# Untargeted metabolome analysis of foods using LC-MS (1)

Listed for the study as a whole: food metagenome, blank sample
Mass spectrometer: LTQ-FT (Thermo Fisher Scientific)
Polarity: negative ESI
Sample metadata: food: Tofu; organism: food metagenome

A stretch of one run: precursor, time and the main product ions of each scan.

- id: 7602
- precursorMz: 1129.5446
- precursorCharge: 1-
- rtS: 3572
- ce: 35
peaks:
- 426.2739,94
- 480.2379,133
- 723.5488,385
- 734.4717,151
- 783.2520,246
- 877.0869,102
- 910.3405,214
- 925.2183,289
- 949.2600,86
- 957.5522,168
- 960.6696,115
- 975.4572,207
- 990.0143,96
- 995.2351,93
- 1026.6351,1000
- 1069.5122,110
- 1082.6616,170
- 1111.5032,167
//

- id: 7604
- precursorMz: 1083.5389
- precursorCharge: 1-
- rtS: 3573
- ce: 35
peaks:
- 583.1605,23
- 641.5924,35
- 667.6291,26
- 733.6069,30
- 741.5089,36
- 757.6064,58
- 795.5663,250
- 821.5048,1000
- 895.5110,31
- 903.4561,399
- 921.5341,478
- 982.9723,28
- 983.7434,65
- 993.2733,20
- 1065.4664,81
//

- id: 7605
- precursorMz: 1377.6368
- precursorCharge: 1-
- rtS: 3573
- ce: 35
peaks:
- 861.4078,36
- 865.4785,37
- 951.6194,37
- 975.3893,54
- 1009.5981,120
- 1027.6104,109
- 1035.5796,51
- 1053.5293,36
- 1153.4768,148
- 1171.6180,517
- 1189.5375,551
- 1213.5785,166
- 1215.6331,39
- 1231.4734,670
- 1273.4655,315
- 1317.5112,564
- 1335.4995,1000
- 1359.5835,202
//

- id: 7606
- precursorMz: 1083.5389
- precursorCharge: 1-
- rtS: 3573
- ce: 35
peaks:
- 583.3097,48
- 667.6182,35
- 668.6246,27
- 741.1170,40
- 777.5953,41
- 795.5732,189
- 796.6016,64
- 821.5262,1000
- 822.5094,517
- 895.4332,34
- 903.5232,299
- 904.6622,162
- 921.5565,365
- 922.5104,173
- 983.6588,33
- 984.7180,30
- 1065.4409,69
- 1066.5400,39
//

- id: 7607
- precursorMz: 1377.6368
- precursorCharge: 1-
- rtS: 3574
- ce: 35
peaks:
- 861.2883,101
- 1009.4583,116
- 1027.5681,100
- 1153.4540,214
- 1171.5159,517
- 1172.5142,138
- 1189.5212,574
- 1190.5857,112
- 1213.5548,200
- 1231.5039,705
- 1232.4839,161
- 1273.5103,145
- 1274.4802,75
- 1317.5173,540
- 1318.5648,195
- 1335.5430,1000
- 1336.6053,322
- 1359.4187,258
//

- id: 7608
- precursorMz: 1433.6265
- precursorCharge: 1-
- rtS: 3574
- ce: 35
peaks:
- 875.4241,702
- 876.4952,290
- 917.2227,236
- 1073.2417,242
- 1091.4678,234
- 1167.6042,286
- 1185.5671,409
- 1186.5739,269
- 1203.5626,260
- 1227.3979,550
- 1245.4407,646
- 1246.5463,235
- 1287.4277,564
- 1373.4854,288
- 1391.5818,1000
- 1392.6421,572
- 1415.4650,577
- 1416.4293,275
//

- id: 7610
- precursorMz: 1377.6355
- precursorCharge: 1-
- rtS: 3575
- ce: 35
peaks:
- 801.4834,77
- 847.4694,37
- 933.4353,48
- 975.3677,64
- 993.6980,58
- 1009.5402,82
- 1027.4282,78
- 1035.4778,42
- 1153.5586,93
- 1171.6127,463
- 1189.5798,539
- 1213.5754,127
- 1231.5248,670
- 1273.4490,265
- 1299.4910,44
- 1317.6322,600
- 1335.5588,1000
- 1359.4519,212
//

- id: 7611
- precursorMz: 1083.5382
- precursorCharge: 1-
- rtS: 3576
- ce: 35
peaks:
- 437.2250,59
- 641.7588,31
- 749.4365,55
- 751.5674,66
- 795.5546,255
- 796.6679,184
- 821.4745,1000
- 822.4705,568
- 895.5310,35
- 896.4979,55
- 903.5631,402
- 904.5750,226
- 921.6327,382
- 922.5236,187
- 983.7314,60
- 984.4976,39
- 1065.4834,53
- 1066.6541,65
//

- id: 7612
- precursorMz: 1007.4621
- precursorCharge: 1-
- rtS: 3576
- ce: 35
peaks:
- 457.3516,143
- 553.4459,1000
- 653.1801,275
- 681.3704,745
- 741.4393,562
- 791.4919,544
- 883.5680,510
- 928.7772,461
- 957.0955,458
- 969.6539,585
- 988.9296,234
//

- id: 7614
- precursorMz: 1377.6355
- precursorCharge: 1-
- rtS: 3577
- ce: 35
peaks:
- 975.5547,138
- 1153.4658,163
- 1171.6132,573
- 1172.5176,207
- 1189.5632,407
- 1190.5099,251
- 1213.7358,203
- 1215.6537,145
- 1231.4513,719
- 1232.5081,317
- 1273.5260,238
- 1274.4058,204
- 1317.5408,482
- 1318.5027,326
- 1335.5996,1000
- 1336.6506,626
- 1359.5801,145
- 1360.5597,161
//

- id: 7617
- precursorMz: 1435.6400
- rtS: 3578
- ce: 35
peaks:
- 877.5507,370
- 919.4634,112
- 923.5619,129
- 1025.4974,140
- 1075.5411,147
- 1093.6293,124
- 1169.5624,330
- 1187.5858,562
- 1205.7262,310
- 1229.5339,442
- 1247.5146,862
- 1273.5328,259
- 1289.4553,543
- 1331.3866,174
- 1375.6676,395
- 1392.6729,108
- 1393.6499,1000
- 1417.5128,279
//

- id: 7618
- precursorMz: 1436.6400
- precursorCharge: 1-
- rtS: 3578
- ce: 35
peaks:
- 877.5256,235
- 919.3704,180
- 1093.4352,238
- 1169.4412,244
- 1187.5099,394
- 1188.5748,179
- 1205.5402,380
- 1229.4868,532
- 1247.4568,659
- 1248.4553,355
- 1289.4460,323
- 1290.3873,206
- 1375.5153,245
- 1376.5049,194
- 1393.5596,1000
- 1394.5896,450
- 1417.4548,451
- 1418.5708,170
//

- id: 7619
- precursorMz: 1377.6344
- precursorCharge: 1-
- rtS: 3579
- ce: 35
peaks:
- 1009.4191,117
- 1017.3993,81
- 1027.4888,113
- 1153.4285,186
- 1171.5254,428
- 1172.5110,213
- 1189.6079,519
- 1190.6296,200
- 1213.5074,224
- 1231.4844,728
- 1232.5737,358
- 1273.4633,233
- 1274.2937,115
- 1317.4866,615
- 1318.5298,233
- 1335.5193,1000
- 1336.6366,471
- 1359.4540,325
//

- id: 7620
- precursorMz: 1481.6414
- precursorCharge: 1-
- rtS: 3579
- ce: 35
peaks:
- 696.8629,323
- 765.6591,269
- 817.3639,43
- 903.6851,78
- 1005.2480,150
- 1193.8141,43
- 1257.4631,100
- 1299.5807,125
- 1350.2283,128
- 1351.6079,205
- 1361.6890,131
- 1366.1033,176
- 1420.8087,287
- 1436.9060,126
- 1460.4762,353
- 1461.5245,1000
//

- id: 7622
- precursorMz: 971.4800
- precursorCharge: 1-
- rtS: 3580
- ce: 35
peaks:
- 459.5106,25
- 469.5141,39
- 487.4872,48
- 527.4781,37
- 555.4496,129
- 573.5241,58
- 601.5062,83
- 617.5919,23
- 627.4066,23
- 645.4363,422
- 763.4932,77
- 825.5607,32
- 909.6130,1000
- 927.5418,111
- 953.4421,226
//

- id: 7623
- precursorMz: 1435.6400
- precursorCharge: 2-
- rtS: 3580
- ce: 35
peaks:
- 781.4703,131
- 877.3683,229
- 919.3281,176
- 1043.6827,129
- 1075.4755,168
- 1085.5186,131
- 1093.5767,250
- 1169.5291,196
- 1187.5150,593
- 1205.5967,453
- 1229.5874,370
- 1247.4689,896
- 1271.4283,173
- 1273.5433,255
- 1289.4948,555
- 1375.6680,408
- 1393.5120,1000
- 1417.3950,342
//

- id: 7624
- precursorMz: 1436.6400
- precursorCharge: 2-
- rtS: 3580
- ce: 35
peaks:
- 877.4883,179
- 1025.5728,144
- 1075.2040,146
- 1169.5250,159
- 1187.5645,323
- 1188.6395,157
- 1205.5699,187
- 1229.4899,348
- 1247.5204,398
- 1248.5509,205
- 1273.4834,159
- 1289.4861,332
- 1375.5389,132
- 1393.5354,707
- 1394.6138,367
- 1417.3812,246
- 1418.3646,160
- 1997.3250,1000
//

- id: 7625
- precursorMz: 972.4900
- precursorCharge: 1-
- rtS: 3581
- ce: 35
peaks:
- 487.4030,46
- 555.5341,133
- 556.5797,40
- 573.4755,35
- 601.4992,86
- 602.4868,36
- 617.4798,42
- 627.3607,37
- 645.4442,418
- 646.4814,147
- 763.5180,56
- 825.4927,41
- 909.5358,1000
- 910.5299,485
- 927.4695,93
- 928.5722,47
- 953.4562,269
- 954.5488,99
//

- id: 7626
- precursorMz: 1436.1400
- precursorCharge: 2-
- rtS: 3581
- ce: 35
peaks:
- 877.3945,404
- 919.4757,189
- 1025.6019,156
- 1075.3569,295
- 1093.5334,198
- 1169.4709,334
- 1187.4797,662
- 1205.4791,384
- 1229.4595,651
- 1247.6102,762
- 1271.4075,125
- 1273.6709,163
- 1289.4697,729
- 1375.6929,298
- 1393.5569,1000
- 1417.4606,363
- 1961.6737,535
- 1994.8287,452
//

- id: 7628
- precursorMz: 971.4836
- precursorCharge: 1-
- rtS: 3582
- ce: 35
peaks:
- 459.4890,26
- 469.4979,25
- 483.3770,32
- 487.5755,69
- 527.5953,44
- 555.5259,133
- 569.4763,28
- 573.5100,45
- 601.5272,92
- 617.5774,45
- 627.3958,33
- 645.4433,385
- 763.4944,69
- 781.5220,21
- 825.4551,48
- 909.5209,1000
- 927.5175,109
- 953.4564,221
//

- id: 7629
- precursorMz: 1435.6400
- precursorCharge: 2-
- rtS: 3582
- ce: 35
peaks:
- 877.4490,287
- 919.3534,113
- 923.4287,112
- 1075.2866,171
- 1151.4526,98
- 1169.3972,206
- 1187.6251,491
- 1205.6667,265
- 1229.5300,461
- 1247.4524,692
- 1271.4315,101
- 1273.5566,213
- 1289.3960,369
- 1331.4933,159
- 1375.4706,380
- 1393.4973,1000
- 1417.4762,184
- 1983.5481,323
//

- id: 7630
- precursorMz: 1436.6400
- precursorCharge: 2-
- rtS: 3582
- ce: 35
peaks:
- 877.4664,260
- 878.6115,224
- 1093.4554,254
- 1187.5416,432
- 1188.6282,242
- 1205.4854,257
- 1206.4902,248
- 1229.4498,476
- 1230.5046,265
- 1247.5710,688
- 1248.5854,397
- 1289.3914,348
- 1375.4464,238
- 1376.4762,235
- 1393.6277,1000
- 1394.5990,705
- 1417.4376,415
- 1418.5564,301
//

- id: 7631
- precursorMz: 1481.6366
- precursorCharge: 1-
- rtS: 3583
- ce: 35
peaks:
- 873.7568,131
- 921.6372,198
- 1055.6846,68
- 1096.3280,41
- 1123.8629,198
- 1271.5312,84
- 1317.7004,218
- 1318.5471,242
- 1319.4036,199
- 1420.7021,88
- 1439.7019,227
- 1460.6853,1000
- 1461.7252,630
//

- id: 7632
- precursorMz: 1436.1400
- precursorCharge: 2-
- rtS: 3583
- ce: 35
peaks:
- 877.5051,288
- 919.3575,120
- 923.4934,104
- 1025.6987,98
- 1075.4524,144
- 1093.4423,169
- 1169.5618,223
- 1187.5903,378
- 1205.5150,277
- 1211.4390,107
- 1229.4507,342
- 1247.5298,593
- 1273.5149,176
- 1289.5398,475
- 1331.4526,123
- 1375.4939,241
- 1393.5786,1000
- 1417.3965,486
//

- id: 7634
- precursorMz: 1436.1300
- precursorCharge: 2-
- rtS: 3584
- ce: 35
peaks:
- 809.5275,123
- 877.3616,353
- 919.3894,210
- 967.4669,118
- 1025.5417,126
- 1075.2882,191
- 1093.5699,160
- 1169.5587,244
- 1187.6101,366
- 1205.5940,328
- 1229.5483,539
- 1247.5420,604
- 1273.5012,157
- 1289.4690,438
- 1375.5713,120
- 1393.6294,1000
- 1417.4415,279
- 1998.8333,286
//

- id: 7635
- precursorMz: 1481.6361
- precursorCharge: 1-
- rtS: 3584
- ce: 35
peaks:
- 658.0228,69
- 998.5563,67
- 1251.0062,98
- 1297.3618,334
- 1298.4803,154
- 1299.3240,40
- 1319.4205,105
- 1403.8187,74
- 1418.4177,204
- 1421.9109,47
- 1460.3990,1000
- 1461.3973,854
- 1462.0267,370
- 1463.5177,111
//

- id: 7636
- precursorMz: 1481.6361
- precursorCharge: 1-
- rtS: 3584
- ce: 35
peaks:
- 1151.1221,56
- 1175.5048,241
- 1239.8628,379
- 1302.7173,372
- 1421.4673,303
- 1422.4911,178
- 1440.4281,111
- 1461.1737,851
- 1462.4642,1000
//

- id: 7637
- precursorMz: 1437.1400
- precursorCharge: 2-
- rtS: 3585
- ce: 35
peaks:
- 877.5353,169
- 878.5724,182
- 1170.4207,246
- 1187.5172,232
- 1188.6429,427
- 1205.6874,254
- 1206.5632,257
- 1229.5256,216
- 1230.5532,393
- 1247.6362,349
- 1248.5424,412
- 1274.7502,198
- 1290.3660,474
- 1376.6638,174
- 1393.5659,408
- 1394.6127,1000
- 1395.5851,162
- 1418.4291,353
//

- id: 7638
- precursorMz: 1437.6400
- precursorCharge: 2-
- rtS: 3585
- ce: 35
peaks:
- 878.3937,258
- 1076.3759,244
- 1170.6084,264
- 1187.4165,226
- 1188.5344,446
- 1206.6289,271
- 1230.5706,382
- 1247.5701,289
- 1248.5321,630
- 1289.6919,235
- 1290.6285,447
- 1376.4983,297
- 1393.5265,310
- 1394.5641,968
- 1395.6051,378
- 1417.4877,255
- 1418.5551,451
- 1997.4125,1000
//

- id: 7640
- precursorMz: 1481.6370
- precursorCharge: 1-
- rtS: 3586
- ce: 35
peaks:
- 1105.8091,873
- 1320.7454,702
- 1380.3756,277
- 1422.5249,735
- 1461.5924,1000
- 1462.6503,440
//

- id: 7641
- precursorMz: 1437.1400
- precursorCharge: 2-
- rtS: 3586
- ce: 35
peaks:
- 878.5595,228
- 1075.2703,142
- 1076.3708,251
- 1170.4167,298
- 1187.4027,187
- 1188.5828,244
- 1206.5781,254
- 1229.6055,255
- 1230.5297,482
- 1247.4302,296
- 1248.4521,760
- 1274.5656,247
- 1289.3730,155
- 1290.4849,312
- 1376.5491,326
- 1393.5566,559
- 1394.5317,1000
- 1395.6895,223
//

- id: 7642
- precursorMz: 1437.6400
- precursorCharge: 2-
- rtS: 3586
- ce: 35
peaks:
- 878.4951,283
- 1076.3302,176
- 1094.4523,177
- 1187.5239,172
- 1188.5323,492
- 1205.8860,143
- 1206.5796,278
- 1230.5276,458
- 1247.5686,172
- 1248.5404,722
- 1249.4800,187
- 1274.5665,194
- 1290.5195,440
- 1376.5612,286
- 1393.8068,440
- 1394.6013,1000
- 1395.6707,334
- 1418.4773,392
//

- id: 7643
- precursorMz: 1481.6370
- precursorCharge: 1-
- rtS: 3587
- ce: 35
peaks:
- 1336.1282,1000
//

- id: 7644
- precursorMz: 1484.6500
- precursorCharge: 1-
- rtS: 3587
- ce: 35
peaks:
- 858.5699,164
- 1044.1615,199
- 1058.2137,120
- 1202.4087,1000
- 1322.2800,492
- 1382.6658,137
- 1442.3729,356
- 1464.1500,577
//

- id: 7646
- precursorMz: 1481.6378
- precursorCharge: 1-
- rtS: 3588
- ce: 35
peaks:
- 413.2958,121
- 1000.4746,314
- 1392.4070,100
- 1461.4452,1000
- 1462.7916,347
//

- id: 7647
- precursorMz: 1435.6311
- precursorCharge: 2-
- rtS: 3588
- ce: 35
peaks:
- 877.4592,239
- 878.4698,270
- 1170.6080,279
- 1187.5194,294
- 1188.5701,428
- 1206.5211,312
- 1230.6451,555
- 1247.5499,372
- 1248.5203,763
- 1273.7299,217
- 1289.5078,325
- 1290.5632,403
- 1376.5406,324
- 1393.6810,592
- 1394.5872,1000
- 1395.6951,228
- 1417.4637,221
- 1980.5593,531
//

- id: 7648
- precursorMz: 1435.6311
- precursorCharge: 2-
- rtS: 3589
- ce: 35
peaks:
- 877.6671,155
- 878.4696,161
- 1076.4570,206
- 1170.4856,163
- 1188.6311,392
- 1206.5706,243
- 1230.4822,398
- 1247.5916,291
- 1248.4958,584
- 1249.6067,193
- 1274.5566,158
- 1289.4958,146
- 1290.4888,292
- 1376.4543,226
- 1394.5303,964
- 1395.5573,355
- 1418.3853,351
- 1999.9753,1000
//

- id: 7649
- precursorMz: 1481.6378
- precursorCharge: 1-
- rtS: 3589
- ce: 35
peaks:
- 603.4741,717
- 1321.2217,558
- 1462.6923,1000
//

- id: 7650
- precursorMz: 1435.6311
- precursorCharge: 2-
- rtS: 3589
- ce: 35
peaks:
- 878.4836,196
- 879.4325,162
- 1171.5200,228
- 1188.5918,277
- 1189.6395,298
- 1207.7161,286
- 1231.5012,408
- 1247.6351,191
- 1248.6821,438
- 1249.5804,717
- 1273.5222,170
- 1275.6161,166
- 1290.4504,192
- 1291.4268,401
- 1377.5659,281
- 1394.5724,478
- 1395.5394,1000
- 1419.5155,386
//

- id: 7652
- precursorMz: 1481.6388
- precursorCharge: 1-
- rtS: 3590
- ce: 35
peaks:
- 1462.7139,312
- 1463.5405,1000
//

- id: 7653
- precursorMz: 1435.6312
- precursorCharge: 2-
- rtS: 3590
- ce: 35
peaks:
- 1095.6135,169
- 1170.5054,163
- 1188.7585,294
- 1189.6543,283
- 1206.7408,233
- 1207.6052,233
- 1230.4888,145
- 1231.5825,317
- 1248.5908,325
- 1249.5312,454
- 1275.5710,182
- 1290.4897,191
- 1291.5024,295
- 1377.6091,263
- 1394.6433,659
- 1395.5707,1000
- 1396.6133,184
- 1419.4819,351
//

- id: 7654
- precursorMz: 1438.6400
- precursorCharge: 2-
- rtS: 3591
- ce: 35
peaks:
- 878.5013,105
- 879.5256,194
- 1077.4170,142
- 1095.5406,115
- 1171.5889,188
- 1188.6661,121
- 1189.5725,322
- 1207.5712,222
- 1230.7279,137
- 1231.5394,341
- 1248.6829,165
- 1249.5331,560
- 1275.5853,139
- 1291.3738,463
- 1333.4841,116
- 1377.5334,314
- 1395.4257,1000
- 1419.4386,266
//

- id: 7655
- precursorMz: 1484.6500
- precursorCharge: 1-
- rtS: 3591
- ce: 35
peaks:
- 548.0204,188
- 580.2454,354
- 942.2731,131
- 1002.6676,443
- 1068.6710,667
- 1076.2200,446
- 1194.7316,131
- 1202.7037,1000
- 1278.7141,491
- 1296.5323,409
- 1358.4878,268
- 1442.2474,254
- 1442.8939,370
//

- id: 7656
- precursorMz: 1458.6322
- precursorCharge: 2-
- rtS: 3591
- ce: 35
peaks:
- 1117.5477,302
- 1223.6813,120
- 1251.3896,259
- 1297.5732,1000
- 1301.5945,112
- 1311.2499,454
- 1399.5995,601
- 1415.4242,252
- 1417.7423,261
- 1915.1002,138
- 1917.4812,125
- 1924.1991,208
- 1938.2262,157
- 1947.6259,145
- 1952.4382,114
- 1964.2535,323
- 1978.8073,196
- 1990.2136,449
//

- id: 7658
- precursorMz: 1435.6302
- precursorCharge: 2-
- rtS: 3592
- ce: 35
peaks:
- 879.5056,205
- 1171.4572,194
- 1188.5609,233
- 1189.6079,526
- 1206.6224,201
- 1207.6356,341
- 1230.3400,361
- 1231.5129,471
- 1248.7122,467
- 1249.5435,814
- 1290.3784,269
- 1291.4971,548
- 1377.6466,469
- 1394.5909,731
- 1395.5658,1000
- 1396.6122,248
- 1418.5560,207
- 1419.4877,375
//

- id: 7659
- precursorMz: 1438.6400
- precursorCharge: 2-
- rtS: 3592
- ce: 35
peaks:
- 1095.4817,170
- 1171.4589,227
- 1189.5168,540
- 1207.5682,269
- 1231.4485,399
- 1248.7476,282
- 1249.5707,686
- 1250.5894,164
- 1273.4049,206
- 1275.5062,245
- 1290.9028,152
- 1291.7125,501
- 1377.5762,270
- 1394.7618,243
- 1395.5635,1000
- 1396.5941,542
- 1419.4603,475
- 1976.6686,459
//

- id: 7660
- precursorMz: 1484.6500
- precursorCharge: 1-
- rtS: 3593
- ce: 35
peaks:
- 524.5057,265
- 940.3699,1000
- 1058.8741,452
- 1064.3058,320
- 1104.8112,205
- 1116.4666,261
- 1220.2805,594
- 1280.3704,142
- 1322.7144,256
- 1364.5618,575
- 1380.6475,772
- 1424.2906,154
- 1442.5770,550
//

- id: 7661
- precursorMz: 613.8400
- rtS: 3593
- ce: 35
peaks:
- 441.0865,881
- 569.5634,1000
//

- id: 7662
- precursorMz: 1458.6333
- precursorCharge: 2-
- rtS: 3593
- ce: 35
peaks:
- 522.9716,75
- 996.4358,84
- 997.3660,121
- 1177.5664,171
- 1193.3773,44
- 1195.7128,98
- 1237.8378,44
- 1247.4980,61
- 1283.4336,377
- 1284.9869,60
- 1297.4900,629
- 1309.5846,95
- 1339.3411,51
- 1399.4250,345
- 1440.5201,111
- 1441.3490,106
- 1921.3240,46
- 1960.0370,1000
//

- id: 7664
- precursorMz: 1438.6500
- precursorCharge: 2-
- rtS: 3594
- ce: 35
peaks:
- 878.5031,165
- 1077.3477,182
- 1095.5212,159
- 1171.7191,226
- 1189.5829,530
- 1207.5957,297
- 1230.7692,172
- 1231.5947,397
- 1248.5256,188
- 1249.5388,832
- 1275.5142,245
- 1291.5338,567
- 1333.4329,141
- 1377.5298,383
- 1395.0289,296
- 1395.6465,1000
- 1396.5940,225
- 1419.4430,426
//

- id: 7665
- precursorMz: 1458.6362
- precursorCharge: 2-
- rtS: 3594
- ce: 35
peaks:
- 523.1337,112
- 787.4360,119
- 979.5206,133
- 1177.5867,323
- 1237.5142,78
- 1297.4375,1000
- 1339.5398,76
- 1399.5708,949
- 1415.5148,86
- 1431.5815,145
- 1437.5536,187
- 1890.9701,337
- 1924.3900,76
- 1953.4344,174
- 1982.7640,509
- 1988.1403,93
- 1996.6429,148
- 1997.3669,105
//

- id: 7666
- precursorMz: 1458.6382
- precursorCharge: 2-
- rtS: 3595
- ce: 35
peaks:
- 1019.2849,86
- 1135.5769,131
- 1177.0902,84
- 1177.7139,66
- 1181.7975,63
- 1207.6226,121
- 1237.5013,96
- 1283.7102,294
- 1297.6025,1000
- 1339.4340,199
- 1356.5964,125
- 1383.9476,63
- 1399.6047,534
- 1428.1118,167
- 1895.9398,65
- 1965.5153,112
- 1991.4348,119
- 1994.6088,70
//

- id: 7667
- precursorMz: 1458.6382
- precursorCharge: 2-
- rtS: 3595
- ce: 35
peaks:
- 523.3989,66
- 981.5764,94
- 1237.6140,80
- 1297.2194,72
- 1437.2115,38
- 1849.2428,35
- 1863.9246,53
- 1876.0836,53
- 1908.8024,108
- 1915.4230,33
- 1917.7977,51
- 1922.0634,112
- 1938.9034,94
- 1965.0155,160
- 1974.0935,1000
- 1981.8132,79
- 1994.7250,35
- 1999.9327,99
//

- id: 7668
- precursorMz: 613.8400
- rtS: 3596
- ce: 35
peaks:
- 236.0651,153
- 578.3283,458
- 595.4495,1000
//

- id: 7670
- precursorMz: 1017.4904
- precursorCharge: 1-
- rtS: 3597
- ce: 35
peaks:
- 695.4266,814
- 751.3530,300
- 855.4982,1000
//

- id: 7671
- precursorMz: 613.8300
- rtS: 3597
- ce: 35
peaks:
- 343.1418,317
- 389.5900,180
- 491.1815,1000
- 552.0587,224
//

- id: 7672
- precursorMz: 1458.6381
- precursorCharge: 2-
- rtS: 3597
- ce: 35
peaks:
- 817.5104,204
- 963.3190,233
- 1177.3580,276
- 1237.6494,222
- 1283.3107,505
- 1283.9622,211
- 1297.6292,1000
- 1332.4376,149
- 1339.3645,302
- 1368.2502,137
- 1397.5386,141
- 1398.6755,424
- 1399.7163,448
- 1415.6548,137
- 1416.2635,181
- 1436.2826,137
- 1440.9187,181
- 1947.9852,325
//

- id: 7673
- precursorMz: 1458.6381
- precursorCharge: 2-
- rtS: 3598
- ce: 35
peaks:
- 479.1294,62
- 996.5808,52
- 1121.5786,153
- 1135.6366,67
- 1146.5083,53
- 1163.7678,63
- 1208.8906,68
- 1237.4814,175
- 1280.5297,49
- 1283.5618,280
- 1297.5985,1000
- 1298.6501,475
- 1340.5107,99
- 1399.5586,311
- 1400.6753,170
- 1417.7811,179
- 1437.5312,74
- 1974.8839,55
//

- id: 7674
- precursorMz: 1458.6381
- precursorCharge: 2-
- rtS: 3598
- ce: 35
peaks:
- 1100.6125,71
- 1105.2755,68
- 1111.5710,66
- 1121.5190,115
- 1157.3983,183
- 1177.6316,165
- 1195.7794,74
- 1255.7754,105
- 1283.6327,831
- 1296.3451,72
- 1297.7109,1000
- 1339.5582,141
- 1343.6854,68
- 1369.4353,63
- 1399.5574,374
- 1859.8368,77
- 1915.3116,90
- 1973.3182,620
//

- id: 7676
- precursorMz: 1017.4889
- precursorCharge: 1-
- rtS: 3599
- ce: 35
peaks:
- 774.2976,304
- 956.6367,176
- 973.8479,1000
//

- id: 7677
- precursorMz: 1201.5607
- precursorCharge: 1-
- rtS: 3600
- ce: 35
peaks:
- 719.4769,45
- 749.3191,47
- 809.5059,41
- 863.4788,97
- 871.5048,65
- 881.5781,65
- 907.3914,89
- 923.4706,76
- 925.5879,97
- 949.4215,46
- 967.4089,630
- 995.4132,196
- 1009.3696,90
- 1013.5652,119
- 1051.4141,196
- 1055.4706,46
- 1141.5831,376
- 1159.4844,1000
//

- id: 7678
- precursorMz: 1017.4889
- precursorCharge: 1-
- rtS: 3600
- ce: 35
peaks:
- 665.3239,1000
- 822.5443,497
- 856.2888,514
- 864.1411,477
//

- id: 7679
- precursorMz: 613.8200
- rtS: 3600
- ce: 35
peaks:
- 269.1838,348
- 271.1644,114
- 283.1893,152
- 305.3518,114
- 343.0569,139
- 422.0973,137
- 495.3708,123
- 531.5807,234
- 569.0983,133
- 583.4741,984
- 593.4759,939
- 594.5338,174
- 595.4416,1000
- 596.1606,97
//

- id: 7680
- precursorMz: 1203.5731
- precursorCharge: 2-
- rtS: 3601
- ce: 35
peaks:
- 872.6503,46
- 873.5477,54
- 909.5403,52
- 927.5103,42
- 967.8689,66
- 968.7886,132
- 969.4717,275
- 971.6007,37
- 997.6033,73
- 1011.5078,83
- 1015.5018,107
- 1053.6163,75
- 1143.6401,206
- 1161.4697,671
- 1162.5718,77
- 1435.4086,42
- 1936.1277,90
- 1979.7086,1000
//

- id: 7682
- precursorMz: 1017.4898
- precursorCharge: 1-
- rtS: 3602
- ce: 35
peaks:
- 533.3632,527
- 674.6672,590
- 767.1676,1000
//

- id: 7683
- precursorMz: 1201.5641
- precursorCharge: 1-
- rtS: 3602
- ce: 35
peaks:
- 749.4574,59
- 863.4076,53
- 869.3097,38
- 907.4784,100
- 923.4301,49
- 925.3584,131
- 967.5359,490
- 977.5693,40
- 995.3904,119
- 1009.4008,144
- 1013.3821,184
- 1031.6443,49
- 1051.4667,117
- 1055.5991,43
- 1099.4606,65
- 1117.6592,50
- 1141.4586,327
- 1159.5906,1000
//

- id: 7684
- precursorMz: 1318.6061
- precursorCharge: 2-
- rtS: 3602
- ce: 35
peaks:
- 1159.5020,55
- 1201.4783,1000
- 1243.5216,29
- 1393.6576,45
- 1435.6019,889
- 1477.4402,32
- 1971.9115,55
- 1992.2542,42
//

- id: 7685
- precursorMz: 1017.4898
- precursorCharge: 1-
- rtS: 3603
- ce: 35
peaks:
- 593.5743,261
- 606.3167,397
- 633.6976,1000
- 675.4572,352
- 785.9493,327
- 959.0857,403
- 982.7795,136
- 998.7538,950
//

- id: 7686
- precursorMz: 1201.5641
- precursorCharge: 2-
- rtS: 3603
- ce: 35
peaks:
- 872.7111,82
- 908.5289,87
- 924.4384,67
- 925.4976,55
- 926.4871,98
- 967.6354,125
- 968.5391,472
- 969.3909,69
- 996.6298,149
- 1009.6261,56
- 1010.4290,128
- 1014.5789,163
- 1015.5598,58
- 1052.4846,204
- 1142.5371,389
- 1143.5715,95
- 1160.5593,1000
- 1161.6167,313
//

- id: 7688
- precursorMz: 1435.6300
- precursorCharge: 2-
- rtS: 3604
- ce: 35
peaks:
- 877.5558,265
- 919.3877,150
- 923.4304,97
- 1025.4944,123
- 1075.2351,179
- 1093.4795,208
- 1169.5110,224
- 1187.5813,390
- 1205.5870,317
- 1229.6016,347
- 1247.6093,606
- 1271.5370,98
- 1273.5225,173
- 1289.5533,406
- 1331.3340,94
- 1375.4227,360
- 1393.5488,1000
- 1417.5209,332
//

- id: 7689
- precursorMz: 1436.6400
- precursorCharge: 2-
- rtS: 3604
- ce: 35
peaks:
- 877.4343,321
- 919.3514,241
- 1075.3788,253
- 1093.3311,206
- 1169.4751,315
- 1187.4641,405
- 1188.6168,239
- 1205.6161,337
- 1229.4659,379
- 1247.4802,820
- 1248.5210,277
- 1273.5815,220
- 1289.5326,420
- 1290.5774,198
- 1375.5295,319
- 1393.5420,1000
- 1394.5938,539
- 1417.3805,373
//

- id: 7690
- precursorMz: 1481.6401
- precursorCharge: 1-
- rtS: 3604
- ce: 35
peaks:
- 1053.8574,29
- 1128.2928,49
- 1292.7275,43
- 1298.3613,64
- 1318.5632,109
- 1319.8369,71
- 1419.6935,99
- 1460.5403,204
- 1461.7145,1000
//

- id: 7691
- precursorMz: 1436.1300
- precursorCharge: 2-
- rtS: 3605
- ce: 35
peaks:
- 877.3540,253
- 919.3875,189
- 967.5095,106
- 1025.5221,100
- 1075.3049,148
- 1093.4117,161
- 1169.5223,265
- 1187.5114,479
- 1205.6053,285
- 1211.4813,98
- 1229.6024,522
- 1247.4971,691
- 1273.4915,218
- 1289.4780,396
- 1375.4451,321
- 1393.5088,1000
- 1417.3958,314
- 1999.3752,101
//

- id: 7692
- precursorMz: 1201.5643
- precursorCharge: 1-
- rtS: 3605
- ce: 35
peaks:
- 749.5012,41
- 763.6368,41
- 863.4576,50
- 871.4679,74
- 907.5265,99
- 923.4614,55
- 925.5704,154
- 967.5006,505
- 995.5132,167
- 1009.3820,148
- 1013.4901,200
- 1031.6394,43
- 1051.5756,168
- 1055.4550,49
- 1099.6228,49
- 1117.4045,42
- 1141.5909,332
- 1159.5819,1000
//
